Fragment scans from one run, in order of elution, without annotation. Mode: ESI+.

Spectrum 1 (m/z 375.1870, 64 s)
84.047 <219>, 106.032 <134>, 110.074 <121>, 113.026 <88>, 124.040 <999>, 125.051 <73>, 129.055 <57>, 139.086 <64>, 141.020 <205>, 156.122 <63>, 166.094 <57>, 167.085 <148>, 180.064 <82>, 181.064 <72>, 183.109 <177>, 187.107 <109>, 192.070 <77>, 195.077 <111>, 196.075 <72>, 196.095 <70>, 198.074 <301>, 200.138 <62>, 212.095 <114>, 227.063 <81>, 229.106 <65>, 281.095 <63>, 300.089 <58>, 339.089 <73>.

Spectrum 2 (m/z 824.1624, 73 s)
132.099 <66>, 203.138 <409>, 622.028 <999>, 623.042 <143>.

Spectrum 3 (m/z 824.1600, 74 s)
203.139 <286>, 204.142 <48>, 622.033 <999>, 623.032 <117>.

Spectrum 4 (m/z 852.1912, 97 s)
86.097 <98>, 145.042 <62>, 204.086 <119>, 228.172 <54>, 229.153 <546>, 230.154 <122>, 231.171 <999>, 232.173 <138>, 233.150 <109>, 292.114 <41>, 293.096 <42>, 330.080 <40>, 622.027 <181>, 623.046 <49>.

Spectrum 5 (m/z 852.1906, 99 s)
86.098 <191>, 132.109 <40>, 177.088 <44>, 185.159 <51>, 229.153 <493>, 230.151 <121>, 231.168 <999>, 232.171 <86>, 233.149 <117>, 343.142 <41>, 622.037 <239>, 623.005 <55>.

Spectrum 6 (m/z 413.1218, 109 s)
97.031 <102>, 110.074 <126>, 118.088 <50>, 128.045 <52>, 128.076 <50>, 130.057 <169>, 131.117 <50>, 136.062 <999>, 137.065 <168>, 157.077 <81>, 159.089 <53>, 160.083 <48>, 162.022 <207>, 164.030 <66>, 167.074 <79>, 169.060 <50>, 170.063 <54>, 182.095 <56>, 184.074 <57>, 190.052 <79>, 192.045 <54>, 195.080 <61>, 202.943 <56>, 237.996 <52>, 244.164 <57>, 248.096 <67>, 250.089 <59>, 256.072 <52>.

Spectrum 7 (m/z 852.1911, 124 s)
185.163 <88>, 231.169 <999>, 232.173 <121>, 622.028 <312>.

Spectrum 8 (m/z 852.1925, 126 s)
185.164 <67>, 204.089 <48>, 213.157 <42>, 231.134 <42>, 231.170 <999>, 232.174 <105>, 622.030 <282>, 623.031 <49>.

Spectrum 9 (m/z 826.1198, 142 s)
188.071 <551>, 189.074 <72>, 205.097 <224>, 206.099 <46>, 622.030 <999>, 623.034 <132>.

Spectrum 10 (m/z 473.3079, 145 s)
84.082 <202>, 86.099 <106>, 129.101 <183>, 130.086 <337>, 143.114 <124>, 147.110 <385>, 155.120 <253>, 169.062 <118>, 175.119 <132>, 183.114 <430>, 183.147 <115>, 187.108 <175>, 199.108 <310>, 200.138 <999>, 201.120 <174>, 201.140 <211>, 209.092 <112>, 215.138 <161>, 226.137 <105>, 228.130 <251>, 229.120 <206>, 244.164 <201>, 246.181 <167>, 270.177 <115>, 286.141 <135>, 327.132 <106>, 327.202 <278>, 473.310 <128>.

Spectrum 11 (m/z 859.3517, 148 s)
126.055 <96>, 138.057 <135>, 145.048 <104>, 163.059 <523>, 168.060 <64>, 173.093 <347>, 174.092 <122>, 186.077 <70>, 204.088 <999>, 205.090 <55>, 265.091 <101>, 274.101 <67>, 274.139 <82>, 292.101 <65>, 325.112 <219>, 326.106 <78>, 366.143 <409>, 367.140 <74>, 501.278 <131>, 528.196 <131>, 529.193 <76>, 532.262 <81>, 690.237 <105>, 704.349 <524>, 705.347 <252>, 706.355 <87>, 735.332 <63>, 852.313 <77>.

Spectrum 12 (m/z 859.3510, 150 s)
126.052 <41>, 127.041 <41>, 145.050 <147>, 163.060 <534>, 164.060 <44>, 168.065 <145>, 173.092 <228>, 186.076 <59>, 204.087 <999>, 205.089 <65>, 274.142 <104>, 325.114 <248>, 366.140 <558>, 367.145 <77>, 431.216 <46>, 454.221 <101>, 454.718 <60>, 501.272 <60>, 528.191 <202>, 532.255 <114>, 533.263 <54>, 535.246 <77>, 690.249 <120>, 704.346 <528>, 705.350 <209>, 706.347 <41>, 852.298 <47>.

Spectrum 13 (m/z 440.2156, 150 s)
110.073 <599>, 120.081 <114>, 129.104 <111>, 143.117 <667>, 156.075 <248>, 159.083 <73>, 171.114 <268>, 173.126 <86>, 177.052 <80>, 199.106 <248>, 217.117 <999>, 218.126 <102>, 221.104 <329>, 227.103 <344>, 235.119 <268>, 239.115 <134>, 249.095 <103>, 253.126 <126>, 267.107 <294>, 268.111 <75>, 336.168 <143>, 346.157 <83>, 354.178 <219>, 355.164 <171>, 356.144 <199>, 378.144 <107>, 396.149 <186>, 424.145 <191>.

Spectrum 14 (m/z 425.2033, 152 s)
84.048 <96>, 84.082 <46>, 97.027 <43>, 98.061 <141>, 110.073 <112>, 120.084 <101>, 134.029 <45>, 135.066 <45>, 136.066 <820>, 137.076 <84>, 142.087 <45>, 144.066 <473>, 156.075 <41>, 160.075 <55>, 162.057 <41>, 175.113 <82>, 178.086 <218>, 179.088 <56>, 223.107 <999>, 224.110 <106>, 251.101 <46>, 254.148 <41>, 381.249 <52>.

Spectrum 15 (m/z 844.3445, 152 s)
127.042 <55>, 145.052 <86>, 163.060 <617>, 168.060 <86>, 173.093 <340>, 174.098 <63>, 186.078 <116>, 187.112 <63>, 204.057 <91>, 204.086 <999>, 205.091 <272>, 241.065 <61>, 274.141 <60>, 295.103 <94>, 325.110 <149>, 366.140 <479>, 367.141 <98>, 454.715 <85>, 501.267 <165>, 504.229 <69>, 528.190 <135>, 529.190 <56>, 532.258 <161>, 660.229 <68>, 690.274 <71>, 691.245 <84>, 704.348 <572>, 705.355 <239>.

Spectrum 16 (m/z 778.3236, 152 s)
126.056 <53>, 127.040 <50>, 138.054 <123>, 145.049 <108>, 163.060 <316>, 164.066 <40>, 168.066 <178>, 173.093 <232>, 186.076 <75>, 204.086 <999>, 205.090 <93>, 274.139 <91>, 329.182 <49>, 366.139 <230>, 431.212 <79>, 454.219 <48>, 501.270 <116>, 528.194 <90>, 532.266 <110>, 704.345 <353>, 705.348 <125>, 706.345 <57>.

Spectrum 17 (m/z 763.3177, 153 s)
127.039 <42>, 138.053 <87>, 145.052 <97>, 163.058 <307>, 168.064 <69>, 173.093 <255>, 186.076 <116>, 204.087 <999>, 205.091 <66>, 228.135 <44>, 241.064 <51>, 274.137 <103>, 295.105 <65>, 329.180 <54>, 332.144 <69>, 366.140 <351>, 367.143 <91>, 431.201 <57>, 454.216 <48>, 501.261 <108>, 528.195 <95>, 532.265 <162>, 704.348 <351>, 705.357 <140>, 706.350 <45>, 760.420 <443>, 761.323 <71>, 761.425 <184>.

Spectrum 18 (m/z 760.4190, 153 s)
126.059 <256>, 127.039 <96>, 138.053 <201>, 144.069 <93>, 145.051 <92>, 163.059 <258>, 168.066 <237>, 173.093 <424>, 186.078 <223>, 199.109 <183>, 204.086 <999>, 228.133 <254>, 260.197 <88>, 274.139 <250>, 324.139 <102>, 329.143 <157>, 329.181 <291>, 332.146 <266>, 366.138 <119>, 429.204 <114>, 430.197 <85>, 431.225 <99>, 501.225 <125>, 501.265 <199>, 532.262 <189>, 704.346 <238>, 758.374 <95>, 760.416 <689>.

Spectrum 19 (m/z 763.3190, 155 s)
126.055 <94>, 138.056 <269>, 145.051 <233>, 163.059 <416>, 168.065 <173>, 173.088 <286>, 186.072 <128>, 204.085 <999>, 205.090 <164>, 246.142 <87>, 259.071 <111>, 274.138 <117>, 287.136 <95>, 295.102 <111>, 301.141 <91>, 325.113 <84>, 366.142 <327>, 368.115 <91>, 412.201 <91>, 431.219 <126>, 501.264 <142>, 532.261 <165>, 704.354 <420>, 705.342 <217>, 760.368 <221>, 760.427 <258>, 761.350 <139>, 761.438 <119>.

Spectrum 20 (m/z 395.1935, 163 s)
84.085 <81>, 88.042 <101>, 96.044 <54>, 110.070 <137>, 116.072 <100>, 120.082 <999>, 121.085 <126>, 127.081 <57>, 131.050 <64>, 136.075 <311>, 141.078 <65>, 141.104 <55>, 150.090 <93>, 153.059 <64>, 158.091 <103>, 170.057 <51>, 185.094 <75>, 186.090 <63>, 198.111 <192>, 199.111 <54>, 212.124 <57>, 213.113 <95>, 216.120 <117>, 217.133 <83>, 226.115 <60>, 237.125 <114>, 249.127 <81>, 256.110 <60>.

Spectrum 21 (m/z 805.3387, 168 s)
97.032 <62>, 129.102 <771>, 130.100 <65>, 187.104 <128>, 204.088 <89>, 209.095 <75>, 213.085 <223>, 217.117 <189>, 221.096 <208>, 226.117 <336>, 228.112 <69>, 229.148 <74>, 244.130 <424>, 245.133 <78>, 325.189 <85>, 342.182 <77>, 344.133 <180>, 355.162 <170>, 373.171 <276>, 397.229 <82>, 433.172 <592>, 470.219 <77>, 585.261 <123>, 672.273 <63>, 717.297 <63>, 801.405 <64>, 803.383 <61>, 805.346 <999>.

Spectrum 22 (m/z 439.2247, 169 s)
110.072 <597>, 143.118 <537>, 156.076 <67>, 162.103 <82>, 171.113 <222>, 190.096 <63>, 199.107 <177>, 215.138 <999>, 216.142 <126>, 221.104 <218>, 227.102 <287>, 228.105 <44>, 235.118 <85>, 239.112 <149>, 249.099 <104>, 250.083 <42>, 267.108 <364>, 334.186 <106>, 352.197 <175>, 354.170 <388>, 354.674 <132>, 356.144 <368>, 357.147 <59>, 378.140 <160>, 396.150 <310>, 397.152 <63>, 424.146 <289>, 425.151 <48>.

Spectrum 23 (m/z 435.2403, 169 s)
102.055 <87>, 129.102 <87>, 136.074 <96>, 140.072 <150>, 143.116 <78>, 147.113 <123>, 158.084 <73>, 168.067 <114>, 175.117 <73>, 183.114 <77>, 183.150 <156>, 185.093 <142>, 187.104 <97>, 197.127 <91>, 201.124 <86>, 203.101 <999>, 204.105 <158>, 211.141 <111>, 215.139 <143>, 219.129 <127>, 230.042 <97>, 231.098 <566>, 244.165 <362>, 325.188 <188>, 341.182 <96>, 351.207 <83>, 358.207 <147>, 396.228 <117>.

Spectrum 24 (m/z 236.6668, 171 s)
84.078 <230>, 86.064 <87>, 86.092 <266>, 95.059 <100>, 110.066 <188>, 116.063 <90>, 116.074 <107>, 120.052 <90>, 120.079 <127>, 124.048 <192>, 129.097 <120>, 130.091 <276>, 147.112 <227>, 152.081 <129>, 155.015 <205>, 156.115 <169>, 157.111 <176>, 157.128 <125>, 158.091 <207>, 159.085 <91>, 167.048 <101>, 175.117 <999>, 176.116 <141>, 177.121 <93>, 178.137 <112>, 179.114 <85>, 185.084 <94>, 228.172 <94>.

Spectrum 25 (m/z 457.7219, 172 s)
141.067 <55>, 157.098 <60>, 169.061 <76>, 183.148 <50>, 186.088 <114>, 226.081 <47>, 229.154 <999>, 230.156 <184>, 243.109 <84>, 295.105 <66>, 312.129 <45>, 316.185 <77>, 340.122 <55>, 357.151 <51>, 392.123 <44>, 454.167 <55>.

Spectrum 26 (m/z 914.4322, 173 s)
168.063 <99>, 187.103 <68>, 204.084 <166>, 229.149 <196>, 316.190 <68>, 318.195 <79>, 330.138 <69>, 366.138 <86>, 431.206 <89>, 454.175 <111>, 471.202 <102>, 488.231 <66>, 501.206 <66>, 511.183 <73>, 565.211 <76>, 582.229 <170>, 599.209 <64>, 599.262 <244>, 600.263 <79>, 635.223 <108>, 651.241 <94>, 652.237 <182>, 668.258 <105>, 669.263 <352>, 670.261 <98>, 686.287 <375>, 687.289 <175>, 914.431 <999>.

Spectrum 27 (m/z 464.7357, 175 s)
86.098 <183>, 110.072 <191>, 120.082 <131>, 129.100 <120>, 136.076 <679>, 143.119 <97>, 147.078 <375>, 147.113 <155>, 156.104 <109>, 169.097 <92>, 181.097 <160>, 187.105 <98>, 199.105 <200>, 201.124 <999>, 202.129 <150>, 203.104 <96>, 217.135 <186>, 221.093 <112>, 226.154 <103>, 229.120 <108>, 244.166 <400>, 245.131 <101>, 252.112 <152>, 316.152 <177>, 355.201 <93>, 365.191 <102>, 457.199 <129>, 463.215 <105>.

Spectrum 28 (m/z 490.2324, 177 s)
110.071 <197>, 120.082 <999>, 136.077 <220>, 173.127 <197>, 175.120 <290>, 185.093 <190>, 187.104 <267>, 197.125 <185>, 201.124 <410>, 203.103 <995>, 215.140 <479>, 217.130 <195>, 219.131 <208>, 228.134 <231>, 229.116 <324>, 229.143 <180>, 231.096 <719>, 243.138 <305>, 245.188 <258>, 255.142 <291>, 260.088 <337>, 260.200 <248>, 272.132 <186>, 272.169 <318>, 276.133 <219>, 343.207 <333>, 407.164 <280>, 455.188 <237>.

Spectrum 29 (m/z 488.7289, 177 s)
120.081 <999>, 121.085 <102>, 129.065 <44>, 175.119 <72>, 177.102 <162>, 187.109 <149>, 191.118 <130>, 201.123 <49>, 205.097 <125>, 217.117 <43>, 219.113 <65>, 229.119 <67>, 231.106 <49>, 243.134 <44>, 255.145 <234>, 272.172 <95>, 276.134 <255>, 277.138 <62>, 343.210 <297>, 344.211 <52>, 458.238 <164>.

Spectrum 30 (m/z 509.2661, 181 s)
86.098 <103>, 120.081 <537>, 129.104 <129>, 136.075 <287>, 141.102 <89>, 147.114 <186>, 159.081 <85>, 175.072 <103>, 187.108 <999>, 189.084 <86>, 199.109 <96>, 201.086 <178>, 215.101 <98>, 215.140 <218>, 219.101 <108>, 227.103 <149>, 228.134 <295>, 229.120 <104>, 233.124 <284>, 234.138 <96>, 242.084 <94>, 246.147 <157>, 261.126 <195>, 292.123 <114>, 298.138 <149>, 347.122 <87>, 488.281 <102>, 507.262 <100>.

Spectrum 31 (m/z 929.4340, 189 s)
213.126 <61>, 229.158 <191>, 258.113 <81>, 407.231 <305>, 408.235 <73>, 437.141 <73>, 471.196 <107>, 516.198 <79>, 523.191 <59>, 552.197 <72>, 579.214 <62>, 580.211 <84>, 597.231 <217>, 598.229 <71>, 614.257 <161>, 615.256 <76>, 650.214 <64>, 666.257 <142>, 667.238 <179>, 668.240 <124>, 683.274 <160>, 684.256 <326>, 685.283 <85>, 701.282 <358>, 702.294 <157>, 715.382 <61>, 912.414 <109>, 929.437 <999>.

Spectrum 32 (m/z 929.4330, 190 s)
213.123 <97>, 229.157 <146>, 258.106 <136>, 316.188 <126>, 407.231 <233>, 437.147 <85>, 454.165 <136>, 471.202 <109>, 516.214 <105>, 569.231 <115>, 580.209 <170>, 597.234 <267>, 598.238 <103>, 614.257 <289>, 615.257 <96>, 650.197 <117>, 656.266 <138>, 666.257 <78>, 667.241 <230>, 668.250 <107>, 683.277 <151>, 684.262 <387>, 685.269 <193>, 701.283 <548>, 702.287 <140>, 911.444 <88>, 912.426 <123>, 929.439 <999>.

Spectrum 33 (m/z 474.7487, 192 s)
86.098 <489>, 129.103 <123>, 136.075 <126>, 143.117 <711>, 171.112 <999>, 172.114 <117>, 173.128 <253>, 187.110 <132>, 187.143 <160>, 188.103 <111>, 193.082 <676>, 197.127 <100>, 201.122 <985>, 213.124 <126>, 215.138 <217>, 216.099 <101>, 229.122 <203>, 233.149 <169>, 239.174 <208>, 242.150 <188>, 243.134 <195>, 258.144 <124>, 270.147 <149>, 284.196 <758>, 288.152 <299>, 306.165 <330>, 371.230 <319>, 458.258 <170>.

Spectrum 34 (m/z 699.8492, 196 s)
129.098 <77>, 215.136 <66>, 229.154 <999>, 230.155 <108>, 699.848 <215>.

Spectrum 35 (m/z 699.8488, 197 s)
129.103 <171>, 229.153 <999>, 230.157 <79>, 357.245 <104>, 699.847 <251>.

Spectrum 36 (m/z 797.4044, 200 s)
169.097 <357>, 186.123 <101>, 203.102 <202>, 215.138 <437>, 229.155 <87>, 243.134 <98>, 268.164 <379>, 274.137 <109>, 286.176 <134>, 314.206 <87>, 316.113 <95>, 344.180 <92>, 355.165 <86>, 397.211 <370>, 415.218 <128>, 454.226 <85>, 466.196 <116>, 468.244 <88>, 482.299 <120>, 484.202 <251>, 486.252 <128>, 500.305 <79>, 528.305 <158>, 555.276 <184>, 583.273 <999>, 584.275 <306>, 585.281 <102>, 599.343 <290>.

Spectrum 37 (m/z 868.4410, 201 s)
169.097 <51>, 215.138 <164>, 268.165 <192>, 339.202 <45>, 387.149 <111>, 454.232 <41>, 468.244 <77>, 482.296 <166>, 555.242 <160>, 556.243 <43>, 626.316 <119>, 636.299 <49>, 654.309 <999>, 655.311 <296>, 656.315 <70>, 868.437 <307>.

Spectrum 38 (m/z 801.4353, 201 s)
203.103 <364>, 215.137 <120>, 243.133 <86>, 274.138 <189>, 286.174 <170>, 314.168 <138>, 326.171 <125>, 344.179 <138>, 357.211 <164>, 379.199 <81>, 397.207 <394>, 398.210 <73>, 415.217 <623>, 416.218 <127>, 458.259 <77>, 468.244 <215>, 486.254 <555>, 487.258 <110>, 500.308 <146>, 510.291 <144>, 528.301 <530>, 529.305 <169>, 554.318 <83>, 571.340 <152>, 581.328 <249>, 599.338 <999>, 600.341 <344>, 801.430 <171>.

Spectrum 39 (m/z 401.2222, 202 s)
86.098 <237>, 120.080 <149>, 129.068 <102>, 136.077 <146>, 145.099 <141>, 147.112 <195>, 157.135 <127>, 169.097 <109>, 170.116 <101>, 171.111 <171>, 173.093 <252>, 175.117 <92>, 185.091 <114>, 185.128 <179>, 197.128 <474>, 203.102 <999>, 215.139 <573>, 225.129 <108>, 227.102 <97>, 231.170 <102>, 243.134 <211>, 286.176 <130>, 308.160 <305>, 326.170 <309>, 327.181 <128>, 344.183 <125>, 379.196 <106>, 397.207 <185>.

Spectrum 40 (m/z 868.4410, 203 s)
215.139 <183>, 240.175 <46>, 245.187 <78>, 268.167 <256>, 269.167 <45>, 339.205 <70>, 355.160 <49>, 387.150 <83>, 388.153 <50>, 441.201 <78>, 454.234 <75>, 468.244 <51>, 482.301 <165>, 483.309 <59>, 525.274 <45>, 555.244 <191>, 556.246 <57>, 626.318 <79>, 627.322 <42>, 636.298 <70>, 654.314 <999>, 655.315 <330>, 656.318 <74>, 868.442 <236>.

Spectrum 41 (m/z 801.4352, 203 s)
203.104 <501>, 215.140 <240>, 244.163 <120>, 274.138 <319>, 286.176 <346>, 314.172 <192>, 326.171 <205>, 344.176 <149>, 357.209 <128>, 397.205 <628>, 398.212 <222>, 415.219 <928>, 416.220 <167>, 468.245 <278>, 486.256 <623>, 487.271 <117>, 496.251 <175>, 510.291 <180>, 528.306 <476>, 529.309 <219>, 571.351 <125>, 581.330 <330>, 583.272 <239>, 599.340 <999>, 600.340 <270>, 666.368 <148>, 684.366 <153>, 801.427 <203>.

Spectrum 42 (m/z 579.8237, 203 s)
86.098 <91>, 129.099 <116>, 132.101 <148>, 136.076 <135>, 173.095 <104>, 174.087 <101>, 177.055 <633>, 178.057 <115>, 201.124 <257>, 202.075 <134>, 215.142 <98>, 219.132 <88>, 221.128 <286>, 222.074 <100>, 229.153 <999>, 230.157 <195>, 249.121 <286>, 262.119 <89>, 315.163 <182>, 316.140 <99>, 333.180 <161>, 363.161 <135>, 384.158 <91>, 432.193 <115>, 450.195 <185>, 465.749 <105>, 551.313 <148>, 579.821 <300>.

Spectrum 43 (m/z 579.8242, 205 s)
116.072 <89>, 120.083 <52>, 173.093 <66>, 177.055 <93>, 187.108 <44>, 201.123 <78>, 215.137 <999>, 216.142 <117>, 229.156 <270>, 235.105 <70>, 247.136 <46>, 263.102 <135>, 316.185 <73>, 364.147 <66>, 560.270 <70>, 579.829 <91>.

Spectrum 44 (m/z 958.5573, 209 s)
190.050 <14>, 203.104 <16>, 213.124 <23>, 217.138 <20>, 229.152 <15>, 333.219 <15>, 399.240 <23>, 430.240 <21>, 431.255 <14>, 447.259 <21>, 458.207 <16>, 512.320 <23>, 542.288 <15>, 543.279 <35>, 560.358 <19>, 565.274 <16>, 582.296 <15>, 600.308 <17>, 656.376 <20>, 713.392 <19>, 741.357 <20>, 742.361 <15>, 770.421 <53>, 771.444 <22>, 812.467 <23>, 941.519 <17>, 956.520 <49>, 958.568 <999>.

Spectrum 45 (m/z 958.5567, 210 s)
203.107 <34>, 207.069 <37>, 215.138 <59>, 216.154 <38>, 271.106 <35>, 323.158 <43>, 328.189 <46>, 333.211 <51>, 340.186 <45>, 352.096 <52>, 399.230 <40>, 423.201 <38>, 442.203 <38>, 447.245 <35>, 448.256 <56>, 506.249 <42>, 543.282 <41>, 560.333 <40>, 613.337 <44>, 632.393 <43>, 742.319 <45>, 753.386 <37>, 770.404 <57>, 844.424 <51>, 845.437 <46>, 954.464 <35>, 956.505 <65>, 958.551 <999>.

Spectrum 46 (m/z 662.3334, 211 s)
86.094 <46>, 120.083 <41>, 136.075 <49>, 183.111 <49>, 201.086 <80>, 201.122 <82>, 207.065 <45>, 213.118 <43>, 215.142 <51>, 228.138 <52>, 229.118 <188>, 229.154 <999>, 230.159 <152>, 314.172 <47>, 316.145 <62>, 429.199 <58>, 452.226 <42>, 513.304 <42>, 643.338 <41>, 660.339 <50>, 660.373 <45>, 662.331 <72>.

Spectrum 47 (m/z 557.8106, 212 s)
120.081 <163>, 136.078 <208>, 183.148 <156>, 187.107 <181>, 201.124 <247>, 203.103 <999>, 211.143 <255>, 213.123 <158>, 215.139 <537>, 217.115 <135>, 226.158 <148>, 227.173 <127>, 228.140 <130>, 229.122 <216>, 229.153 <442>, 231.098 <126>, 233.128 <515>, 243.131 <187>, 244.131 <141>, 244.164 <550>, 261.124 <327>, 330.168 <253>, 341.224 <132>, 357.259 <147>, 362.177 <141>, 501.271 <134>, 555.327 <139>, 557.817 <152>.

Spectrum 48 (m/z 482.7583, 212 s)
86.098 <209>, 110.073 <95>, 116.073 <111>, 120.082 <122>, 129.105 <86>, 136.074 <173>, 147.113 <159>, 175.118 <158>, 176.091 <102>, 185.093 <105>, 185.131 <92>, 185.164 <811>, 186.166 <136>, 187.111 <91>, 187.143 <999>, 188.144 <100>, 201.126 <139>, 213.160 <253>, 215.140 <702>, 216.140 <86>, 223.107 <148>, 228.139 <87>, 229.117 <146>, 254.147 <85>, 300.155 <159>, 333.211 <104>, 425.213 <148>, 447.251 <143>.

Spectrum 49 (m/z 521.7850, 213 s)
86.100 <84>, 102.059 <62>, 120.045 <93>, 120.066 <127>, 127.087 <161>, 129.101 <73>, 136.074 <999>, 137.079 <63>, 155.083 <71>, 173.126 <62>, 177.049 <130>, 183.145 <61>, 187.086 <85>, 201.122 <92>, 213.166 <72>, 219.133 <214>, 233.125 <115>, 243.133 <65>, 261.125 <151>, 281.135 <101>, 292.141 <72>, 317.194 <98>, 381.210 <60>, 398.712 <98>, 412.728 <79>, 440.244 <97>, 440.763 <70>, 451.246 <98>.

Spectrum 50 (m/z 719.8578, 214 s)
173.133 <111>, 175.117 <106>, 190.047 <66>, 201.129 <196>, 240.140 <114>, 285.122 <72>, 299.172 <73>, 303.129 <156>, 315.166 <158>, 361.185 <321>, 370.210 <69>, 398.197 <173>, 399.208 <73>, 416.213 <251>, 448.176 <73>, 499.247 <153>, 517.204 <81>, 517.263 <95>, 527.196 <66>, 531.294 <87>, 535.214 <81>, 628.337 <999>, 629.347 <388>, 630.293 <158>, 639.218 <70>, 648.299 <218>, 711.359 <79>, 719.854 <660>.

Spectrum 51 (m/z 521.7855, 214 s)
86.099 <70>, 120.075 <140>, 124.085 <88>, 127.087 <89>, 136.073 <999>, 137.076 <98>, 147.111 <99>, 171.110 <65>, 177.051 <324>, 183.148 <141>, 187.108 <74>, 201.116 <86>, 211.141 <71>, 215.138 <108>, 219.131 <235>, 233.129 <130>, 243.131 <66>, 244.092 <62>, 261.120 <181>, 265.149 <74>, 292.123 <94>, 293.127 <68>, 317.191 <132>, 331.177 <84>, 339.153 <83>, 448.259 <66>, 451.229 <104>, 521.783 <108>.

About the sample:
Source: Mus musculus
Instrument: maXis
Run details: background: antibiotic treated (ampicillin, vancomycin, neomycin, metronidazole); extract: methanol-water (7:3); method: C18 reverse phase, ESI positive, maXis Impact HD; health: healthy; treatment: gavage of Taurocholic acid; material: caecum
Dataset: Antibiotic Mice All Tissue
